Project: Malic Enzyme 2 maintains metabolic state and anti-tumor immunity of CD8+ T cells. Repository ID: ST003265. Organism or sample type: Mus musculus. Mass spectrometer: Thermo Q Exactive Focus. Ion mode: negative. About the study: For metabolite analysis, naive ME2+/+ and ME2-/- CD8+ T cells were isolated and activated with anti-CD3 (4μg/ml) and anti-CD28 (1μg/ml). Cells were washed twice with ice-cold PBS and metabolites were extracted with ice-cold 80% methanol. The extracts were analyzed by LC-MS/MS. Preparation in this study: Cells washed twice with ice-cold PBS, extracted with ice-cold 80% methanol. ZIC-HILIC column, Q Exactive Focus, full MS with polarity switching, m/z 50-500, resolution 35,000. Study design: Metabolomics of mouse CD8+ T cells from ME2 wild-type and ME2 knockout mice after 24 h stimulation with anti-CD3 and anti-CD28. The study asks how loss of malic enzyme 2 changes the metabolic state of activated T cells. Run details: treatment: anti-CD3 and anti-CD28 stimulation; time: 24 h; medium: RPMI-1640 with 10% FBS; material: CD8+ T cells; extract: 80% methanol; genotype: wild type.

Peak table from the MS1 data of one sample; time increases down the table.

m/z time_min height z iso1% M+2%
502.320 7.58 1.5e5 - - -
876.672 7.58 1.3e5 - - -
786.336 7.59 3.5e5 - - -
769.334 7.59 2.5e5 - - -
850.260 7.59 1.9e5 - - -
902.764 7.59 1.4e5 - - -
106.041 7.61 1.1e6 - - -
677.001 7.61 3.7e5 - - -
732.667 7.61 2.6e5 - - -
837.257 7.61 2.3e5 - - -
729.006 7.61 1.4e5 - - -
834.512 7.62 1.6e5 - - -
248.980 7.64 9.2e5 - - -
596.497 7.64 2.5e5 - - -
490.971 7.64 1.8e5 - - -
892.753 7.64 1.6e5 - - -
114.920 7.64 1.3e5 - - -
625.994 7.65 1.9e5 - - -
461.659 7.65 1.4e5 - - -
784.505 7.65 1.4e5 - - -
359.461 7.67 2.2e5 - - -
695.003 7.67 2.1e5 - - -
852.756 7.68 1.5e5 - - -
770.256 7.68 1.4e5 - - -
785.324 7.68 1.4e5 - - -
698.317 7.70 1.6e5 - - -
841.244 7.70 1.4e5 - - -
696.319 7.72 2.0e5 - - -
883.536 7.79 3.1e5 1 45 -
894.007 7.79 1.3e5 - - -
106.041 7.81 8.7e5 - - -
885.552 7.81 1.9e5 - - -
857.520 7.82 2.7e5 1 55 -
332.960 7.84 2.0e5 - - -
464.315 7.85 5.5e5 - - -
493.967 7.87 1.7e5 - - -
584.350 7.88 4.4e5 - - -
606.332 7.88 3.5e5 - - -
534.358 7.88 2.1e5 - - -
436.284 7.90 1.1e6 1 18 -
568.363 7.90 9.3e5 1 33 -
582.335 7.90 4.8e5 - - -
578.303 7.90 4.3e5 1 40 40
598.494 7.90 3.0e5 - - -
580.319 7.90 2.9e5 - - -
616.293 7.90 2.7e5 - - -
532.342 7.90 2.3e5 - - -
528.311 7.90 2.2e5 - - -
137.987 7.90 1.9e5 - - -
500.279 7.90 1.4e5 - - -
506.326 7.91 2.1e6 1 29 -
580.363 7.91 9.9e5 1 34 -
544.319 7.91 5.5e5 - - -
566.348 7.91 2.9e5 - - -
544.355 7.91 2.7e5 - - -
494.326 7.91 2.1e5 - - -
542.339 7.93 4.7e5 - - -
588.262 7.93 4.3e5 - - -
504.311 7.93 2.3e5 - - -
540.332 7.94 1.4e6 1 29 -
478.295 7.94 7.9e5 1 26 -
358.463 7.94 2.6e5 - - -
590.259 7.94 2.3e5 - - -
452.279 7.96 1.9e6 1 24 -
516.324 7.96 9.2e5 - - -
466.331 7.96 7.5e5 1 26 -
528.288 7.96 6.3e5 - - -
518.321 7.96 3.6e5 1 38 -
516.288 7.96 3.4e5 - - -
466.295 7.96 3.1e5 - - -
540.368 7.96 2.3e5 - - -
491.970 7.96 2.1e5 - - -
158.911 7.96 1.8e5 - - -
178.051 7.96 1.6e5 - - -
502.272 7.97 4.3e5 - - -
839.007 7.97 2.9e5 - - -
330.962 7.97 2.2e5 - - -
114.921 7.97 1.7e5 - - -
438.300 7.99 3.2e5 - - -
185.155 7.99 1.3e5 - - -
466.466 8.00 2.0e5 - - -
110.899 8.04 4.2e5 - - -
96.922 8.05 8.8e5 - - -
112.923 8.05 3.5e5 - - -
200.932 8.05 3.5e5 - - -
448.308 8.05 3.3e5 - - -
202.929 8.05 2.1e5 - - -
83.025 8.11 8.1e5 - - -
457.237 8.11 1.8e5 - - -
522.285 8.11 1.5e5 - - -
524.301 8.13 5.0e5 1 25 -
619.290 8.16 5.3e5 1 27 -
108.902 8.19 5.8e5 - - -
622.999 8.19 2.0e5 - - -
137.036 8.19 1.9e5 - - -
599.322 8.20 6.8e5 1 29 -
768.988 8.20 1.3e5 - - -
198.935 8.22 2.8e5 - - -
306.939 8.22 1.7e5 - - -
192.959 8.23 3.5e5 - - -
467.465 8.23 1.6e5 - - -
106.041 8.25 1.3e6 - - -
128.036 8.25 1.8e5 - - -
308.936 8.25 1.4e5 - - -
594.500 8.25 1.4e5 - - -
841.005 8.25 1.4e5 - - -
117.020 8.28 1.7e5 - - -
80.975 8.28 1.7e5 - - -
128.999 8.28 1.4e5 - - -
144.870 8.34 1.7e6 - - -
146.867 8.36 1.7e6 - - -
75.009 8.36 7.9e5 - - -
128.892 8.36 7.2e5 1 15 -
121.030 8.36 6.6e5 - - -
166.018 8.36 1.7e5 - - -
130.889 8.39 8.8e5 1 13 46
148.864 8.39 5.7e5 - - -
171.103 8.39 4.4e5 - - -
157.087 8.39 2.4e5 - - -
206.823 8.39 1.3e5 - - -
155.911 8.40 2.0e6 - - -
157.908 8.40 1.3e6 1 18 33
178.943 8.40 6.0e5 - - -
157.037 8.40 5.6e5 - - -
204.826 8.40 3.9e5 - - -
152.884 8.40 3.5e5 - - -
260.787 8.40 3.0e5 - - -
150.887 8.40 2.9e5 - - -
202.829 8.40 2.4e5 - - -
168.914 8.40 2.1e5 - - -
154.899 8.40 1.9e5 - - -
199.049 8.40 1.8e5 - - -
224.068 8.40 1.6e5 - - -
170.912 8.40 1.5e5 - - -
183.931 8.42 1.8e6 - - -
127.001 8.42 1.4e6 - - -
116.935 8.42 9.4e5 - - -
268.801 8.42 8.2e5 - - -
134.895 8.42 6.3e5 - - -
156.913 8.42 6.2e5 - - -
262.784 8.42 5.7e5 - - -
146.966 8.42 4.9e5 - - -
270.799 8.42 4.8e5 - - -
266.804 8.42 4.3e5 - - -
164.928 8.42 3.9e5 - - -
210.843 8.42 3.8e5 - - -
171.889 8.42 3.7e5 - - -
264.782 8.42 3.5e5 - - -
96.970 8.42 2.6e5 - - -
452.097 8.42 2.5e5 1 19 -
141.924 8.42 2.4e5 - - -
173.886 8.42 2.3e5 - - -
208.846 8.42 2.3e5 - - -
136.892 8.42 2.1e5 - - -
126.904 8.42 2.0e5 - - -
180.940 8.42 1.9e5 - - -
212.840 8.42 1.9e5 - - -
213.186 8.42 1.9e5 - - -
272.795 8.42 1.8e5 - - -
223.029 8.42 1.7e5 - - -
303.025 8.42 1.6e5 - - -
286.773 8.42 1.5e5 - - -
284.776 8.42 1.5e5 - - -
141.017 8.43 1.2e6 - - -
172.994 8.43 6.4e5 - - -
146.961 8.43 5.0e5 - - -
121.944 8.43 4.9e5 - - -
112.052 8.43 3.4e5 - - -
167.837 8.43 3.1e5 - - -
169.834 8.43 2.6e5 - - -
226.997 8.43 2.4e5 - - -
226.000 8.43 2.2e5 - - -
158.871 8.43 1.8e5 - - -
170.834 8.43 1.7e5 - - -
119.947 8.45 1.6e6 - - -
228.205 8.45 1.5e5 - - -
115.040 8.46 5.6e5 - - -
121.944 8.46 5.6e5 - - -
103.040 8.46 3.6e5 - - -
121.030 8.48 7.8e5 - - -
83.025 8.48 6.1e5 - - -
526.167 8.49 1.8e6 1 30 5
146.961 8.49 5.6e5 - - -
102.957 8.49 3.9e5 - - -
137.025 8.51 1.4e5 - - -
76.970 8.52 1.4e5 - - -
126.905 8.52 1.4e5 - - -
157.037 8.54 7.1e5 1 6 -
146.966 8.56 1.7e6 - - -
97.004 8.56 1.4e5 - - -
121.030 8.57 8.3e5 - - -
106.041 8.57 6.5e5 - - -
102.957 8.57 3.9e5 - - -
208.935 8.57 2.3e5 - - -
146.961 8.59 6.9e5 - - -
116.935 8.60 1.1e6 - - -
94.981 8.60 6.2e5 - - -
102.056 8.60 1.6e5 - - -
208.961 8.60 1.4e5 - - -
232.925 8.60 1.4e5 - - -
127.001 8.62 1.6e6 - - -
119.017 8.62 5.3e5 1 9 -
102.957 8.62 4.0e5 - - -
121.944 8.62 3.5e5 - - -
121.030 8.63 7.8e5 - - -
98.025 8.63 5.3e5 1 7 -
172.994 8.65 9.2e5 - - -
130.088 8.66 7.4e5 - - -
218.007 8.66 1.5e5 - - -
119.947 8.68 1.2e6 - - -
94.925 8.68 6.1e5 - - -
146.966 8.69 1.7e6 - - -
116.935 8.69 1.0e6 - - -
98.907 8.69 6.9e5 - - -
106.041 8.71 1.8e6 1 6 -
115.040 8.73 6.6e5 - - -
116.973 8.73 1.8e5 - - -
162.968 8.73 1.4e5 - - -
121.944 8.76 2.9e5 - - -
157.012 8.76 2.1e5 - - -
146.966 8.79 2.0e6 - - -
116.935 8.80 1.0e6 - - -
146.961 8.80 9.2e5 - - -
94.925 8.80 3.1e5 - - -
104.954 8.80 1.7e5 - - -
100.905 8.82 3.6e5 - - -
196.995 8.82 2.0e5 - - -
222.977 8.82 1.4e5 - - -
127.001 8.83 1.7e6 - - -
134.047 8.83 2.2e5 - - -
160.977 8.85 7.8e5 - - -
119.947 8.85 7.8e5 - - -
158.979 8.86 4.5e5 - - -
174.993 8.86 3.7e5 - - -
84.991 8.88 1.3e5 - - -
102.957 8.90 4.6e5 - - -
343.073 8.90 1.7e5 1 29 -
129.976 8.91 3.4e5 - - -
455.116 8.91 3.0e5 - - -
173.995 8.91 2.0e5 - - -
456.108 8.91 1.5e5 - - -
133.051 8.91 1.4e5 - - -
121.030 8.93 8.5e5 - - -
332.946 8.93 1.5e5 - - -
454.112 8.96 1.4e6 - - -
151.026 8.96 4.8e5 - - -
106.041 8.96 2.8e5 - - -
146.966 8.97 1.8e6 - - -
98.907 8.97 7.9e5 - - -
75.009 8.97 5.8e5 - - -
256.959 8.99 2.6e5 - - -
218.950 8.99 1.4e5 - - -
174.002 9.00 9.8e5 - - -
552.093 9.00 2.7e5 1 22 20
157.012 9.02 4.9e5 - - -
75.009 9.05 6.5e5 - - -
187.042 9.05 6.2e5 - - -
144.999 9.05 3.8e5 - - -
89.025 9.08 5.9e5 - - -
187.010 9.09 1.1e6 - - -
91.030 9.09 1.9e5 - - -
171.068 9.09 1.4e5 - - -
75.009 9.11 6.5e5 - - -
158.979 9.11 5.5e5 - - -
116.935 9.13 1.2e6 - - -
171.103 9.13 5.5e5 - - -
172.994 9.14 1.5e6 1 5 3
103.040 9.14 3.7e5 - - -
267.073 9.14 1.4e5 - - -
146.983 9.19 8.5e5 - - -
146.961 9.20 1.2e6 - - -
98.907 9.22 7.7e5 - - -
106.041 9.22 5.6e5 - - -
87.009 9.22 5.2e5 - - -
100.904 9.22 2.9e5 - - -
218.104 9.23 1.7e6 - - -
197.005 9.23 1.8e5 - - -
242.944 9.23 1.6e5 - - -
190.988 9.25 1.9e5 - - -
99.926 9.25 1.5e5 - - -
117.056 9.25 1.5e5 - - -
83.025 9.26 9.1e5 - - -
91.004 9.26 3.2e5 - - -
186.046 9.28 1.9e6 1 7 27
130.088 9.28 1.1e6 - - -
221.013 9.28 9.7e5 - - -
263.009 9.28 3.8e5 - - -
115.021 9.28 3.2e5 - - -
289.102 9.28 3.2e5 - - -
130.984 9.28 2.3e5 - - -
300.986 9.28 1.9e5 - - -
109.041 9.28 1.7e5 - - -
102.902 9.28 1.4e5 - - -
157.012 9.29 1.2e6 1 7 -
218.983 9.29 1.1e6 - - -
87.009 9.29 6.6e5 - - -
71.014 9.29 2.7e5 - - -
307.035 9.29 2.4e5 - - -
313.052 9.29 1.8e5 - - -
309.018 9.29 1.8e5 - - -
217.021 9.29 1.7e5 - - -
203.005 9.29 1.6e5 - - -
178.949 9.29 1.5e5 - - -
252.980 9.29 1.5e5 - - -
235.045 9.29 1.5e5 - - -
353.045 9.29 1.5e5 - - -
441.031 9.29 1.4e5 - - -
190.976 9.29 1.4e5 - - -
345.012 9.29 1.3e5 - - -
148.980 9.31 3.4e5 - - -
217.012 9.31 2.4e5 - - -
200.024 9.31 2.2e5 - - -
205.003 9.31 1.3e5 - - -
232.998 9.32 1.0e6 1 9 -
121.030 9.32 9.3e5 - - -
75.009 9.32 7.2e5 - - -
229.135 9.32 6.8e5 - - -
129.056 9.32 5.1e5 - - -
277.025 9.32 2.8e5 - - -
156.999 9.32 2.4e5 - - -
241.031 9.32 2.3e5 - - -
192.965 9.32 2.1e5 - - -
129.017 9.32 1.7e5 - - -
130.051 9.32 1.6e5 - - -
129.004 9.32 1.4e5 - - -
188.975 9.32 1.3e5 - - -
279.922 9.34 2.4e5 - - -
172.994 9.36 1.4e6 - - -
160.977 9.36 9.7e5 - - -
189.975 9.36 4.0e5 - - -
171.015 9.36 1.6e5 - - -
88.040 9.37 4.0e5 - - -
247.014 9.37 4.0e5 - - -
119.017 9.37 3.5e5 - - -
188.011 9.37 2.7e5 - - -
373.085 9.37 1.9e5 - - -
189.041 9.37 1.8e5 - - -
126.905 9.37 1.3e5 - - -
159.015 9.39 2.2e5 - - -
215.052 9.39 2.2e5 - - -
187.010 9.40 2.0e6 1 7 -
146.966 9.40 1.2e6 - - -
121.030 9.40 1.1e6 - - -
115.040 9.40 8.5e5 - - -
171.028 9.40 3.2e5 - - -
270.975 9.40 3.0e5 - - -
346.962 9.40 1.9e5 - - -
222.977 9.40 1.5e5 - - -
206.981 9.42 2.2e5 - - -
360.977 9.42 2.2e5 - - -
240.049 9.43 3.9e5 - - -
129.056 9.46 4.7e5 - - -
284.991 9.46 4.0e5 - - -
102.957 9.46 2.1e5 - - -
192.959 9.46 1.6e5 - - -
170.834 9.46 1.4e5 - - -
129.976 9.46 1.4e5 - - -
123.902 9.48 4.7e5 - - -
189.008 9.48 3.2e5 - - -
92.928 9.48 2.6e5 - - -
116.973 9.48 2.4e5 - - -
374.993 9.48 2.1e5 1 30 -
116.935 9.49 1.5e6 - - -
299.007 9.49 4.8e5 1 17 -
220.996 9.49 3.6e5 - - -
264.947 9.49 1.6e5 - - -
171.103 9.51 7.5e5 - - -
115.040 9.51 7.5e5 - - -
202.027 9.51 4.2e5 1 21 9
157.087 9.51 3.1e5 - - -
112.923 9.51 2.9e5 - - -
94.925 9.51 2.0e5 - - -
137.036 9.52 2.3e5 - - -
132.982 9.52 2.0e5 - - -
112.986 9.54 1.4e6 - - -
174.993 9.54 1.3e6 1 7 -
210.039 9.54 8.3e5 - - -
226.004 9.54 3.2e5 - - -
119.035 9.54 2.8e5 - - -
182.989 9.54 2.4e5 - - -
272.009 9.54 2.3e5 - - -
125.901 9.54 2.2e5 - - -
218.999 9.54 1.4e5 - - -
196.023 9.55 5.5e5 - - -
287.053 9.55 4.2e5 1 19 -
286.025 9.55 3.5e5 1 17 -
74.025 9.55 3.3e5 - - -
232.021 9.55 3.2e5 - - -
213.186 9.55 2.5e5 - - -
129.033 9.55 1.4e5 - - -
213.013 9.57 1.3e6 1 7 -
279.060 9.57 1.1e6 1 12 -
75.009 9.57 6.4e5 - - -
185.994 9.57 6.1e5 1 23 34
227.961 9.57 4.6e5 - - -
111.020 9.57 4.5e5 - - -
150.017 9.57 4.5e5 - - -
187.098 9.57 4.0e5 - - -
146.046 9.57 3.6e5 - - -
109.041 9.57 2.6e5 - - -
